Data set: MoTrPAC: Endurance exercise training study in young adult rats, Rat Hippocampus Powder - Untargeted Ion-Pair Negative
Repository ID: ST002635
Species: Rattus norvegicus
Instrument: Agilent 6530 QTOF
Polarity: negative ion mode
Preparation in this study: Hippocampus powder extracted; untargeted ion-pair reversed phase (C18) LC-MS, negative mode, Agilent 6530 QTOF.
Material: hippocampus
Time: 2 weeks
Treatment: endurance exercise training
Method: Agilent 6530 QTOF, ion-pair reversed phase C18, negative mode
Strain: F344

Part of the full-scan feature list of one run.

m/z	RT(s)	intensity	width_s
1045.665	921	3.1e3	7
1152.162	921	2.8e3	15
585.414	921	2.5e3	6
806.499	921	1.6e3	10
390.001	921	1.4e3	20
979.697	921	1.2e3	5
1052.334	922	2.3e3	10
742.272	922	1.9e3	5
406.188	922	1.7e3	5
485.283	922	1.4e3	7
820.518	922	1.3e3	13
570.334	922	1.3e3	29
161.093	922	1.2e3	12
973.625	923	5.4e3	6
814.481	923	4.6e3	6
560.300	923	4.3e3	5
572.316	923	4.2e3	11
1058.603	923	2.3e3	6
506.289	923	1.9e3	7
903.181	923	1.7e3	7
482.300	923	1.5e3	6
1143.581	923	1.3e3	11
713.399	923	1.2e3	14
563.272	924	6.2e3	7
723.453	924	3.8e3	6
418.316	924	3.1e3	7
358.296	924	2.6e3	5
747.342	924	2.2e3	10
566.357	924	1.7e3	12
770.453	924	1.5e3	12
818.512	925	4.9e3	7
999.642	925	3.3e3	5
1093.202	925	3.2e3	8
648.249	925	2.8e3	7
435.252	925	2.0e3	9
679.427	925	1.7e3	4
818.206	925	1.6e3	6
751.319	925	1.5e3	5
390.313	925	1.4e3	21
744.371	925	1.3e3	9
545.281	925	1.2e3	22
1008.224	926	4.9e3	9
1104.684	926	4.5e3	6
1189.660	926	2.9e3	8
729.388	926	2.3e3	9
1178.178	926	2.3e3	9
733.226	926	2.2e3	8
395.247	926	2.1e3	5
774.486	926	2.0e3	7
1101.707	926	1.5e3	5
678.398	926	1.3e3	20
696.397	926	1.2e3	9
923.246	927	5.8e3	10
821.436	927	3.9e3	6
506.322	927	1.8e3	7
774.566	927	1.5e3	7
552.330	927	1.5e3	12
63.993	927	1.2e3	9
498.249	927	1.2e3	11
822.568	928	5.3e3	6
511.304	928	4.8e3	6
683.458	928	4.0e3	6
655.473	928	3.7e3	4
1094.204	928	1.6e3	7
439.274	928	1.4e3	7
491.329	928	1.2e3	9
677.455	929	4.1e3	5
491.239	929	3.8e3	5
253.217	929	3.7e3	9
494.214	929	3.0e3	6
984.150	929	2.9e3	6
338.195	929	1.7e3	7
639.432	929	1.6e3	5
497.187	929	1.3e3	5
603.435	929	1.2e3	5
544.282	930	2.4e3	21
854.253	930	2.4e3	5
335.221	930	2.2e3	8
681.322	930	2.1e3	5
241.217	930	1.6e3	6
681.370	930	1.3e3	16
769.275	931	2.6e3	7
483.301	931	1.8e3	6
725.324	931	1.5e3	8
939.229	931	1.3e3	5
484.278	931	1.2e3	38
1109.184	931	1.2e3	6
653.455	932	5.6e3	4
521.261	932	4.5e3	7
691.217	932	2.4e3	5
861.173	932	1.8e3	5
608.325	932	1.7e3	7
518.288	932	1.5e3	6
579.441	932	1.5e3	6
537.320	932	1.5e3	6
527.326	932	1.4e3	7
707.391	932	1.2e3	18
776.193	932	1.2e3	8
606.238	933	2.3e3	7
762.505	933	2.3e3	4
